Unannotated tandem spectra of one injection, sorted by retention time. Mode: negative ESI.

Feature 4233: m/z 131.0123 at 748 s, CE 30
70.9402[999]
117.5958[643]
96.4577[608]
52.0333[605]
98.3034[565]

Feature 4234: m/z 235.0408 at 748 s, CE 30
102.9997[999]
214.9943[584]
218.0310[493]
189.0363[230]
102.0036[208]
217.0359[208]
194.9862[206]
159.0084[190]
188.0394[122]
174.0221[89]
158.0108[88]
150.9999[77]
170.9879[72]
130.9938[68]
166.9917[59]
89.0034[58]

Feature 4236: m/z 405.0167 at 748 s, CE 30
260.9952[999]
281.0017[926]
240.9881[367]
301.0075[261]
254.9865[172]
284.9796[113]
231.0049[101]
304.9845[91]
346.6838[76]
258.9995[66]
218.9838[65]
101.8982[58]

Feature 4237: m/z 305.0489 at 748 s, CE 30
174.0221[999]
175.0193[492]
287.0390[489]
173.0271[396]
288.0337[380]
264.9914[318]
244.9829[311]
262.0382[176]
130.0152[156]
284.9984[134]
261.0434[127]
216.9874[124]
131.0124[117]
286.0408[106]
244.0257[75]
243.0308[69]
178.9927[56]
201.0132[48]
218.0310[48]
220.9830[47]
224.9971[46]
129.0198[45]
256.9832[41]
154.9915[40]
198.9984[34]
236.9934[31]
204.9909[30]
217.9242[25]

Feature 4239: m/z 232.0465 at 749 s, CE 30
232.0474[999]
102.0037[69]
87.0052[55]
86.0085[38]
101.0036[35]
190.9915[34]
210.9992[31]
166.9917[24]
102.9997[24]
115.9193[21]
204.9881[21]
212.9960[20]
71.9564[20]
100.0248[19]
192.9899[19]
214.0347[16]
182.9879[15]
187.0431[13]
172.9860[12]
73.9853[11]
187.8732[11]
116.9945[11]
112.9769[11]
77.9405[10]

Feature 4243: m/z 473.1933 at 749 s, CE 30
134.0233[999]
326.1588[250]
328.9810[174]
75.0438[64]
348.9913[54]
107.0360[51]
135.0265[35]
327.1665[24]
191.1293[23]
352.9892[21]
217.8876[19]
239.2448[19]
145.1743[19]
86.8829[18]
115.9632[18]

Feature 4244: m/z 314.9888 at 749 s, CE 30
112.9848[999]
68.9943[615]
314.9846[151]
294.9820[125]
274.9967[113]
130.9910[96]
266.9879[78]
254.9865[68]
226.9918[57]
231.0049[56]
210.9993[48]
246.9994[42]
234.9819[38]
228.9868[37]
113.9882[35]
120.0253[34]
198.9984[28]
180.9899[28]
208.0507[26]
191.0116[26]
153.9028[24]
72.9420[23]
101.8796[23]
85.0370[23]

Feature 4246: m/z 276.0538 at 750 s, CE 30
131.0123[999]
130.0166[696]
145.0283[490]
144.0314[327]
232.0473[241]
233.0431[179]
192.9895[117]
258.0452[84]
276.0542[83]
254.9860[81]
129.0199[71]
231.0517[66]
70.0454[52]
244.0257[38]
256.9832[35]
143.0364[35]
259.0391[33]
216.9904[29]
218.0310[21]
236.9968[20]
255.9897[17]
209.0018[13]

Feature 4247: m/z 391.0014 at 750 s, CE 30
266.9876[999]
286.9928[454]
350.9910[73]
267.9922[65]
216.9874[64]
290.9867[46]
307.0000[40]
330.9827[35]
310.9926[31]
287.9968[30]
227.8571[28]
250.9943[27]
235.2486[27]
242.9446[26]
55.9254[25]
59.8894[23]

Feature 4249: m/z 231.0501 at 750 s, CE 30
231.0515[999]
210.9989[157]
190.9915[115]
182.9879[66]
87.0052[60]
199.1342[49]
86.0085[48]
99.9243[38]
115.9193[36]
102.0036[32]
101.0209[30]
170.9857[27]
187.9416[25]
116.9945[19]

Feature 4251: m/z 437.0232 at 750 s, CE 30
272.9962[999]
293.0031[665]
313.0125[289]
311.9729[181]
266.9879[167]
252.9900[103]
332.9793[94]
336.9918[93]
356.9794[84]
316.9871[83]
370.9923[62]
263.0150[60]
216.9874[59]
376.9948[56]

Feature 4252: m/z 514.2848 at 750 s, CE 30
514.2894[999]
350.9848[10]
330.9827[6]

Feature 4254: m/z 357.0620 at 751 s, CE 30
121.0281[999]
225.0546[117]
181.0662[89]
316.9850[67]
357.0626[67]
313.0734[41]
122.0320[38]
276.9927[22]
292.9838[20]
314.0318[19]
256.9832[17]
266.9879[15]
336.9918[14]
112.9848[14]
268.9853[12]
248.9960[12]
296.9961[11]
232.9823[10]
210.9992[10]

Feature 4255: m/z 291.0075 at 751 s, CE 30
186.9969[999]
131.0124[636]
130.0153[602]
145.0282[577]
230.9883[454]
270.9751[367]
204.9882[311]
207.0040[301]
250.9943[290]
245.0267[185]
166.9917[178]
218.0310[159]
244.0257[151]
217.0329[147]
261.0397[127]
210.9818[111]
242.9877[102]
247.0583[90]
129.0198[89]
246.0631[89]
227.0113[84]
159.0445[76]
262.0386[73]
222.9970[71]
196.1171[71]

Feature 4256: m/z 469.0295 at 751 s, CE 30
305.0043[999]
284.9925[813]
325.0105[550]
278.9842[232]
264.9883[183]
316.9871[150]
348.9913[136]
368.9807[122]
278.7324[121]
55.9746[104]
184.0277[97]
50.0522[96]

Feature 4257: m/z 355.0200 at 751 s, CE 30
231.0048[999]
210.9989[502]
274.9955[382]
294.9820[359]
204.9881[311]
314.9894[309]
251.0131[264]
266.9879[262]
254.9903[234]
334.9940[233]
270.9797[220]
228.9901[136]
206.9874[105]
286.9934[103]
226.9950[103]
190.9915[92]
312.0409[79]
339.2087[79]
220.1813[77]
331.3714[76]
108.9887[75]
248.9960[72]

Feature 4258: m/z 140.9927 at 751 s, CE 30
78.9654[999]
115.9253[948]

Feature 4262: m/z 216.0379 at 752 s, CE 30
216.0384[999]
86.0084[112]
199.0225[71]
197.1186[47]
171.0303[45]
87.0052[42]
85.0125[36]
197.0032[31]
176.9971[23]
143.0364[19]
194.9862[18]
198.0274[17]
74.9557[14]

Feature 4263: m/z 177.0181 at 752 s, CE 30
113.0008[999]
92.9944[813]
132.0116[450]
177.0172[297]
131.0137[244]
78.9574[229]
147.9630[158]
158.9247[119]
146.9609[97]
63.9804[97]
62.0659[87]

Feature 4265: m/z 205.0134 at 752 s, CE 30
159.0083[999]
158.0108[378]
131.0123[227]
130.0167[108]
175.0192[25]
205.0125[20]
161.0225[17]
160.0135[14]
164.9957[13]
120.9889[11]
149.0237[11]
174.0221[10]

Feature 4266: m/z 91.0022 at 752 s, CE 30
71.5460[999]
51.2477[426]

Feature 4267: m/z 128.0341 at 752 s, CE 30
128.0344[999]
80.2876[425]
71.8281[378]
65.3100[330]

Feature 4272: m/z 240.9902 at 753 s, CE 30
220.9831[999]
154.9915[756]
240.9881[578]
192.9902[408]
157.0077[143]
200.9970[77]
196.9822[73]
221.9866[65]
137.0020[45]
155.9938[44]
225.1509[38]
180.9899[35]
67.8880[33]
215.8068[33]
130.9910[32]

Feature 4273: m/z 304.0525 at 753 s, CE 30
174.0221[999]
173.0271[890]
287.0395[665]
262.1433[487]
286.0416[448]
244.9828[392]
264.9873[340]
216.9905[291]
282.9811[216]
130.0153[177]
175.0193[174]
284.9979[157]
172.0296[150]
261.0397[119]
198.9984[110]
243.0308[100]
178.9904[99]
219.0053[86]
129.0198[77]
131.0123[77]
242.0348[69]
220.9830[69]
223.0002[69]
262.9948[64]
260.0464[54]
258.0415[46]
201.0132[45]
236.9934[44]

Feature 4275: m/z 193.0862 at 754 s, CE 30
193.0866[999]
131.0122[57]
130.0154[24]
90.9321[12]
175.0215[11]
152.9959[8]
174.0243[6]
176.0184[6]
128.9962[5]
105.0648[5]

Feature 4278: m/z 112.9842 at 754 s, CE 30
68.9942[999]
112.9848[55]
70.7209[48]
107.9344[23]
56.7099[20]
85.6540[18]

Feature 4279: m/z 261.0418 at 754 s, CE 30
130.0166[999]
131.0123[628]
218.0309[258]
129.0198[248]
217.0358[161]
261.0434[99]
243.0306[93]
244.0291[85]
219.0266[38]
216.0382[21]
240.9878[16]
242.0341[16]
128.0234[14]
69.9543[11]

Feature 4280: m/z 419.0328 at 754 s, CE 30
294.9820[999]
255.0065[931]
266.9878[569]
275.0104[568]
314.9894[358]
234.9989[237]
298.9917[200]
173.0809[155]
378.9883[155]
228.9901[152]
338.9836[137]
248.9960[129]
93.1054[110]
106.9940[103]
67.0126[102]

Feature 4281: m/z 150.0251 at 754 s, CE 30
105.0158[999]
104.0196[664]
131.0123[536]
130.0153[355]
103.0226[80]
68.9943[72]
85.9661[70]

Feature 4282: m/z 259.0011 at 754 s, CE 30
129.0198[999]
130.0166[837]
216.0384[310]
174.9974[223]
128.0237[207]
217.0328[206]
154.9917[149]
242.0349[149]
238.9923[144]
192.9897[131]
230.9850[116]
131.0123[85]
241.0379[75]
215.0421[67]
198.9984[67]
218.9869[61]
195.0043[48]
146.9373[47]
59.0125[34]
131.1190[30]
190.9915[29]
70.9584[23]
178.9927[23]
184.8974[22]

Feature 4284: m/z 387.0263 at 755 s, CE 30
243.0056[999]
282.9824[840]
263.0117[615]
222.9970[357]
216.9904[333]
254.9865[316]
326.9870[285]
302.9887[272]
306.9796[233]
286.9980[206]
240.9882[148]
346.9963[139]
111.1485[118]
116.0129[113]
68.9943[105]
110.9165[93]

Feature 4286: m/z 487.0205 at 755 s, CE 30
322.9917[999]
302.9842[756]
342.9970[505]
119.9156[170]
86.9544[122]
105.0802[120]

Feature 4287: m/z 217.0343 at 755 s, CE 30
217.0329[999]
86.0084[59]
172.0271[59]
87.0051[58]
200.0192[27]
171.0303[20]
199.0250[19]
144.0314[13]
130.0152[13]
85.0125[10]
197.0006[9]
72.0700[7]
131.0123[6]
81.9753[6]
129.0546[6]
63.0258[6]
152.9959[5]

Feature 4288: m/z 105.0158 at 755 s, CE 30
66.4085[999]
72.8788[952]
60.3461[775]

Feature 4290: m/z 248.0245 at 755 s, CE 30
218.0309[999]
202.0197[968]
174.0242[659]
219.0270[607]
203.0144[589]
175.0192[498]
228.9901[395]
217.0362[241]
131.0126[232]
173.0268[225]
130.0168[216]
201.0216[215]
226.9918[160]
220.0295[146]
102.9997[145]
149.0082[137]
206.9874[111]
112.9848[100]
188.9969[93]
221.0266[92]
209.0018[87]
156.0141[65]
178.9904[62]
155.0135[60]
182.9855[53]
186.9994[52]
194.0983[51]
180.9899[50]

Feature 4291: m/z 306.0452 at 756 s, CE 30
175.0194[999]
174.0243[803]
288.0340[673]
266.9873[399]
289.0328[240]
131.0124[238]
287.0400[238]
262.0385[209]
244.9825[139]
277.0890[138]
173.0273[136]
130.0151[127]
244.0292[126]
264.9888[110]
216.9871[99]
263.0352[90]
262.1443[87]
246.9995[83]
261.0436[52]
284.9979[46]
243.0308[43]
265.9935[43]
245.9899[38]
198.9984[36]
220.9830[35]
108.0206[35]
218.0310[33]
278.0891[31]

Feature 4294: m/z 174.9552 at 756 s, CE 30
146.9594[999]
174.9555[123]
118.9649[92]
160.9757[75]
154.9914[51]
147.9647[15]
111.0052[13]

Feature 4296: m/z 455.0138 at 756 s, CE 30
290.9864[999]
310.9922[647]
330.9981[389]
321.8439[69]
306.9847[68]
374.9893[65]
198.8893[63]
376.3776[61]
66.0965[57]

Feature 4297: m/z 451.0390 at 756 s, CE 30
287.0123[999]
306.9796[744]
267.0058[723]
69.8872[555]
246.9994[341]
326.9870[272]
278.9842[223]
260.9957[222]
298.9917[207]
346.9901[206]
310.9978[181]
240.9917[166]
256.9832[134]
276.9883[120]
64.8930[110]
62.0868[104]
197.8029[100]
79.0073[92]

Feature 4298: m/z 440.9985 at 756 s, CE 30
316.9814[999]
266.9880[210]
336.9860[181]
277.0058[92]
297.0204[88]
72.1020[82]
340.9875[76]
99.8647[65]
381.7748[65]
332.9966[63]
115.8909[61]
79.9163[51]

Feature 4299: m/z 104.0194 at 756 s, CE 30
70.6239[999]
58.3799[252]
88.9103[246]
75.9535[239]
77.5251[235]
61.5195[231]

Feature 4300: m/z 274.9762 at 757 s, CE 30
130.0157[999]
158.9861[914]
274.9750[914]
131.0127[513]
144.0318[460]
145.0289[254]
129.0203[238]
232.0484[229]
254.9861[217]
208.9827[188]
92.9941[174]
231.0493[153]
143.0350[149]
257.0457[74]
258.0414[59]
174.9820[58]
234.9989[55]
243.0308[46]
244.0257[36]
68.9942[36]
206.9874[34]
214.9912[34]
246.9809[33]
233.0431[32]
226.9918[28]
159.9904[26]
230.0521[21]
62.9750[20]

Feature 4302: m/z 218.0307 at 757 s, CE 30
218.0310[999]
87.0050[72]
173.0246[38]
86.0085[31]
172.0273[28]
200.0191[20]
201.0159[18]
69.9421[17]
144.0314[12]
145.0284[8]
131.0123[7]
198.9797[6]
130.0152[6]

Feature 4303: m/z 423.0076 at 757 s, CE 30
298.9915[999]
278.9883[852]
319.0006[210]
342.9850[135]
248.9960[66]
314.9894[50]
362.9845[50]
299.9946[48]
322.9750[48]
262.8128[46]
275.1395[44]
359.1064[43]
152.9959[42]
151.0281[40]

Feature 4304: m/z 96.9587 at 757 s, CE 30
96.9584[999]
78.9574[760]
79.9556[47]
72.5969[15]
77.4643[12]
55.5222[11]

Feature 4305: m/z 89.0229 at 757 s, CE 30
89.0232[999]
71.2262[127]
84.9048[67]
81.7540[63]

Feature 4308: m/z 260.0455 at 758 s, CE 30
130.0166[999]
129.0198[634]
131.0123[284]
217.0358[272]
243.0304[124]
218.0309[115]
216.0384[98]
260.0464[68]
242.0345[67]
128.0235[54]
240.9882[30]
154.9915[20]
220.9830[19]
174.9973[17]
192.9899[12]
230.9849[11]

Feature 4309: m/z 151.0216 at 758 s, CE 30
105.0158[999]
131.0123[521]
104.0196[184]
122.9514[76]
151.0193[75]
130.0153[67]
86.9659[56]

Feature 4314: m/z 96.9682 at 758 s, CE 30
78.9574[999]
79.9556[70]
71.2741[24]
60.5565[17]
89.3572[15]
68.7006[15]
82.7795[14]

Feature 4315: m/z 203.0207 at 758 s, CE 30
158.0108[999]
157.0153[357]
130.0167[202]
129.0198[87]
182.9876[44]
174.0242[40]
173.0270[17]
116.9945[17]
160.0269[15]
131.0123[13]
156.0178[13]
148.0262[11]

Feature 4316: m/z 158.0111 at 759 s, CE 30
131.0123[999]
130.0153[982]
158.0107[240]
114.9876[119]
129.0198[102]
102.9878[82]
92.9947[62]
97.0644[52]
113.0601[31]
106.9972[26]
87.0044[24]
78.9155[24]

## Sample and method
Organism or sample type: Homo sapiens
Instrument: Agilent 6545 QTOF
Extract: 80% methanol
Genotype: KDM2B knockdown (shKDM2B)
Material: breast cancer cells
Strain: MDA-MB-231
Sample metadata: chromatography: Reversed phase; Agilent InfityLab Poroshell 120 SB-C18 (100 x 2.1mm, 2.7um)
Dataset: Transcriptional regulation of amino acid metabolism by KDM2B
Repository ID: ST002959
